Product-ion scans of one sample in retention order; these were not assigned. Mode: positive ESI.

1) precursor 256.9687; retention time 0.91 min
weak [below 10%] | 214.2233
very strong [above 70% of base peak] | 98.9751

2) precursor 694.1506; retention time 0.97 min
weak [below 10%] | 506.0602 / 527.3093 / 634.9878
medium [10-30%] | 514.8782
very strong [above 70% of base peak] | 694.1416

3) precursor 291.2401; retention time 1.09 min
weak [below 10%] | 109.1007 / 127.1082 / 230.1469
medium [10-30%] | 229.1425
very strong [above 70% of base peak] | 85.0284 / 291.2358

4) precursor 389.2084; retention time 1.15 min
weak [below 10%] | 285.1024
medium [10-30%] | 61.0840 / 183.0693 / 267.0901 / 327.1089
very strong [above 70% of base peak] | 98.9748 / 182.9967

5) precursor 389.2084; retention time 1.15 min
weak [below 10%] | 158.9974 / 183.9975 / 245.0851 / 267.0956 / 328.1127 / 329.1872
medium [10-30%] | 98.9757
strong [30-70%] | 182.9969 / 389.2053
very strong [above 70% of base peak] | 327.1118

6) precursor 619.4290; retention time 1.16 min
weak [below 10%] | 267.7070 / 278.9539 / 330.1959 / 475.3173
medium [10-30%] | 185.0745
strong [30-70%] | 267.0995
very strong [above 70% of base peak] | 329.1928

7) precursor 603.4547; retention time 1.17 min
weak [below 10%] | 243.1565 / 314.3459 / 364.2535 / 403.0177 / 506.2279
medium [10-30%] | 314.2231
strong [30-70%] | 251.1253
very strong [above 70% of base peak] | 313.2179

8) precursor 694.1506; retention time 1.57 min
weak [below 10%] | 497.2627 / 634.9594
medium [10-30%] | 556.0314 / 600.0922
very strong [above 70% of base peak] | 694.1416

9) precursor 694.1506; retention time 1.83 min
weak [below 10%] | 195.0399
medium [10-30%] | 600.1008
very strong [above 70% of base peak] | 694.1429

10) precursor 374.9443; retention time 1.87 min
medium [10-30%] | 256.9651
strong [30-70%] | 374.9413
very strong [above 70% of base peak] | 216.9509

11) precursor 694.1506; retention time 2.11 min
very strong [above 70% of base peak] | 336.9694 / 610.2307

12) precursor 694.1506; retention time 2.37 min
weak [below 10%] | 575.0873 / 674.9131
medium [10-30%] | 507.0565 / 597.2272
very strong [above 70% of base peak] | 694.1403

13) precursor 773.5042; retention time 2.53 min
weak [below 10%] | 223.0737 / 407.1375
medium [10-30%] | 309.0872 / 399.2445
very strong [above 70% of base peak] | 398.2433

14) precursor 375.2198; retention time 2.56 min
strong [30-70%] | 236.1347
very strong [above 70% of base peak] | 121.1020 / 358.1622

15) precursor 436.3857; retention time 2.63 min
weak [below 10%] | 95.0871 / 163.1460 / 234.1861 / 365.3270
medium [10-30%] | 177.1213 / 231.2070 / 233.1901 / 271.2019 / 384.3388
very strong [above 70% of base peak] | 383.3302

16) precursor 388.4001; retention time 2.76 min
strong [30-70%] | 219.1029 / 257.1370 / 297.3390
very strong [above 70% of base peak] | 89.0609 / 266.1801

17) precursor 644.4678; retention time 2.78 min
weak [below 10%] | 145.0845 / 165.0926 / 609.3325 / 628.4421
medium [10-30%] | 117.0922 / 203.1272 / 319.2135 / 627.4275
very strong [above 70% of base peak] | 87.0444

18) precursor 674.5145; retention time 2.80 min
medium [10-30%] | 115.0737 / 160.1409 / 291.2152 / 359.1088 / 585.2697 / 657.4725
strong [30-70%] | 117.0894 / 233.1744 / 431.1969
very strong [above 70% of base peak] | 175.1327

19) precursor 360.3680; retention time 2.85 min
weak [below 10%] | 104.9917
medium [10-30%] | 85.0262 / 301.1274
strong [30-70%] | 268.2997
very strong [above 70% of base peak] | 91.0551

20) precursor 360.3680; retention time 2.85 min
strong [30-70%] | 91.0527 / 93.0699 / 268.3025 / 306.2835
very strong [above 70% of base peak] | 145.0461

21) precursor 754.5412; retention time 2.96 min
weak [below 10%] | 175.0966 / 177.1087 / 221.1410 / 331.2656 / 612.1143 / 719.4910
medium [10-30%] | 133.0859 / 179.1434 / 305.2465
very strong [above 70% of base peak] | 754.5323

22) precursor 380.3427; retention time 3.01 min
weak [below 10%] | 91.0782 / 152.0691 / 170.2000
medium [10-30%] | 195.1235 / 363.3087 / 364.3155
very strong [above 70% of base peak] | 89.0597

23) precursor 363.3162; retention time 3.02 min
weak [below 10%] | 71.0837 / 121.0618
medium [10-30%] | 85.1010 / 177.1082 / 181.1031 / 195.1228 / 274.1241
very strong [above 70% of base peak] | 89.0608

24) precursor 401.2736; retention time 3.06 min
strong [30-70%] | 103.0395 / 135.1142 / 361.1711
very strong [above 70% of base peak] | 171.1177

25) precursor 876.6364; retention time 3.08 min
weak [below 10%] | 215.1615 / 564.3005 / 657.4850 / 859.5940 / 860.5969
medium [10-30%] | 203.1249
strong [30-70%] | 87.0443
very strong [above 70% of base peak] | 876.6248

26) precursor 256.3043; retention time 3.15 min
weak [below 10%] | 69.0678 / 214.9524
very strong [above 70% of base peak] | 256.3011

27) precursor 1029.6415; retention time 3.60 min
weak [below 10%] | 363.2892 / 519.3221 / 534.3517 / 536.2917 / 818.5126
medium [10-30%] | 475.2192 / 535.2977
strong [30-70%] | 104.1067 / 1029.6276
very strong [above 70% of base peak] | 534.2936

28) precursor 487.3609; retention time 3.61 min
weak [below 10%] | 68.0559 / 81.0693 / 95.0855 / 121.1009 / 135.1151 / 149.1330 / 172.2071
medium [10-30%] | 347.3391 / 487.3604
very strong [above 70% of base peak] | 346.3334

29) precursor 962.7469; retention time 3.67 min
medium [10-30%] | 99.0794 / 116.0801 / 118.0931 / 174.1598
strong [30-70%] | 115.1110 / 117.0903 / 476.2758 / 509.3316
very strong [above 70% of base peak] | 173.1535 / 962.7325

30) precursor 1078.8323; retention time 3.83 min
weak [below 10%] | 115.1127 / 133.0856 / 349.2558 / 1062.7723
medium [10-30%] | 101.0966 / 117.0908 / 231.1941 / 289.2323
very strong [above 70% of base peak] | 173.1525 / 1078.8171

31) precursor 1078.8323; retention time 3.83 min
medium [10-30%] | 115.0735 / 175.1308 / 1019.5555 / 1061.7972
strong [30-70%] | 115.1108 / 234.1763
very strong [above 70% of base peak] | 117.0891 / 173.1536

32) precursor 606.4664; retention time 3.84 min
weak [below 10%] | 133.0874 / 289.2375 / 481.4001 / 548.3107 / 563.1347 / 590.4314
medium [10-30%] | 308.2638
strong [30-70%] | 589.4294 / 606.4586
very strong [above 70% of base peak] | 307.2643

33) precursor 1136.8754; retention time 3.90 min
weak [below 10%] | 193.1272 / 327.2861 / 347.2751 / 1119.8265 / 1120.8281
medium [10-30%] | 159.1401 / 173.1525 / 289.2377
strong [30-70%] | 115.1120
very strong [above 70% of base peak] | 1136.8596

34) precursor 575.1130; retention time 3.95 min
weak [below 10%] | 383.2386
medium [10-30%] | 107.0860
very strong [above 70% of base peak] | 575.1072

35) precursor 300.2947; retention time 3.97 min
weak [below 10%] | 240.9825 / 283.2621
medium [10-30%] | 95.0867 / 300.2908
very strong [above 70% of base peak] | 62.0607

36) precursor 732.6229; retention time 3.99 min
medium [10-30%] | 175.1466 / 187.1458 / 303.2027 / 391.3175 / 668.4640 / 680.5666
strong [30-70%] | 87.0464 / 117.0907 / 679.5646
very strong [above 70% of base peak] | 661.5529

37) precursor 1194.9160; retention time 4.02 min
weak [below 10%] | 173.1546 / 289.2355 / 1177.8701 / 1179.5767
medium [10-30%] | 465.3320
very strong [above 70% of base peak] | 1194.9004

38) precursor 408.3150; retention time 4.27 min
medium [10-30%] | 94.0279 / 123.0660 / 150.0877 / 178.1211 / 192.1365 / 195.1229 / 221.1751
strong [30-70%] | 266.1723
very strong [above 70% of base peak] | 81.0193 / 250.1785

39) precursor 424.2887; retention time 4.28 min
weak [below 10%] | 342.1840 / 407.3338
medium [10-30%] | 237.8474
strong [30-70%] | 96.9931 / 222.1270
very strong [above 70% of base peak] | 237.1485 / 266.1539

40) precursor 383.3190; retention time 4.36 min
medium [10-30%] | 191.1764 / 257.2341
strong [30-70%] | 93.0695 / 109.0658 / 326.3161 / 339.3415
very strong [above 70% of base peak] | 189.0927 / 326.2924

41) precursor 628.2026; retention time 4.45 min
weak [below 10%] | 207.0301
medium [10-30%] | 73.0465 / 266.9991 / 341.0175 / 356.0704 / 371.1019 / 429.0877
strong [30-70%] | 223.0632 / 281.0511
very strong [above 70% of base peak] | 355.0700

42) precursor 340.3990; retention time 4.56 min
medium [10-30%] | 109.1013 / 245.1556 / 253.1935
very strong [above 70% of base peak] | 60.0800

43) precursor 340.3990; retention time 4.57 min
strong [30-70%] | 340.2905
very strong [above 70% of base peak] | 340.3943

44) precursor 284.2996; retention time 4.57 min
medium [10-30%] | 116.1088
strong [30-70%] | 186.1300 / 225.1088
very strong [above 70% of base peak] | 157.0899

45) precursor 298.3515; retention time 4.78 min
weak [below 10%] | 71.0857 / 72.0885
very strong [above 70% of base peak] | 298.3472

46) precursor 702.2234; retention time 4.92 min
medium [10-30%] | 73.0472 / 89.0604 / 281.0519 / 297.0840 / 356.0714
strong [30-70%] | 223.0637 / 341.0179 / 371.1015 / 429.0906
very strong [above 70% of base peak] | 355.0713

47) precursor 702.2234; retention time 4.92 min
weak [below 10%] | 341.0172
medium [10-30%] | 223.0637 / 281.0507 / 297.0819 / 372.1029 / 430.0912
strong [30-70%] | 355.0707 / 429.0886 / 445.1198
very strong [above 70% of base peak] | 371.1006

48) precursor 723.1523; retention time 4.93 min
weak [below 10%] | 184.0715 / 239.1031
medium [10-30%] | 149.0953
very strong [above 70% of base peak] | 723.1432

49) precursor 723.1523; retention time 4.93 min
strong [30-70%] | 184.0721 / 199.1384 / 643.1920
very strong [above 70% of base peak] | 559.4169

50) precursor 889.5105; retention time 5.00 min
weak [below 10%] | 105.0698 / 109.0654
very strong [above 70% of base peak] | 505.2302 / 889.5011

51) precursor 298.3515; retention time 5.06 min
strong [30-70%] | 71.0844 / 100.0744 / 151.1101
very strong [above 70% of base peak] | 69.0679

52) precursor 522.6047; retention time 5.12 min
medium [10-30%] | 201.0913
strong [30-70%] | 341.0189 / 443.2776
very strong [above 70% of base peak] | 395.2057

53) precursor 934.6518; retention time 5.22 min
medium [10-30%] | 471.2328 / 563.2288 / 694.3649 / 805.4902
strong [30-70%] | 415.1719 / 527.3016 / 637.3034 / 693.3578 / 731.4132
very strong [above 70% of base peak] | 749.4234

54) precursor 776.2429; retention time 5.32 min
medium [10-30%] | 223.0646 / 341.0172 / 372.1024 / 445.1185 / 446.1196 / 503.1039
strong [30-70%] | 281.0515 / 371.1017 / 429.0882
very strong [above 70% of base peak] | 355.0705

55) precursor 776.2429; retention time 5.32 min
medium [10-30%] | 184.0735 / 223.0655 / 281.0515 / 504.1079
strong [30-70%] | 297.0825 / 429.0874 / 503.1051
very strong [above 70% of base peak] | 355.0702 / 371.1019 / 445.1193

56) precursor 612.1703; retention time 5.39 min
weak [below 10%] | 177.1618 / 282.0511 / 381.2907
medium [10-30%] | 73.0473 / 131.0857 / 207.0332 / 297.0827
strong [30-70%] | 223.0634 / 355.0692
very strong [above 70% of base peak] | 281.0510

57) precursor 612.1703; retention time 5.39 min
weak [below 10%] | 267.0001 / 299.0628 / 371.1013
medium [10-30%] | 75.0446 / 207.0313 / 356.0714
strong [30-70%] | 223.0649
very strong [above 70% of base peak] | 281.0510 / 297.0823 / 355.0689

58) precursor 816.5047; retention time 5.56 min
weak [below 10%] | 367.3427
medium [10-30%] | 184.0733 / 673.5251
strong [30-70%] | 125.0575
very strong [above 70% of base peak] | 757.4221

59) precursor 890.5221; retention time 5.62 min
medium [10-30%] | 613.5164 / 707.4418 / 707.4992 / 832.4315
strong [30-70%] | 86.0973
very strong [above 70% of base peak] | 831.4315

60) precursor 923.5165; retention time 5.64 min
weak [below 10%] | 291.2154 / 341.3032
medium [10-30%] | 663.4622
strong [30-70%] | 298.9920
very strong [above 70% of base peak] | 923.5059

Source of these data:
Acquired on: 6560 Q-TOF LC/MS
Study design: Untargeted LC-HRMS lipidomics platform applied to zebrafish liver tissue.
Sample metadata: run type: pooled QC
Title: Lipidomics of zebrafish liver tissues
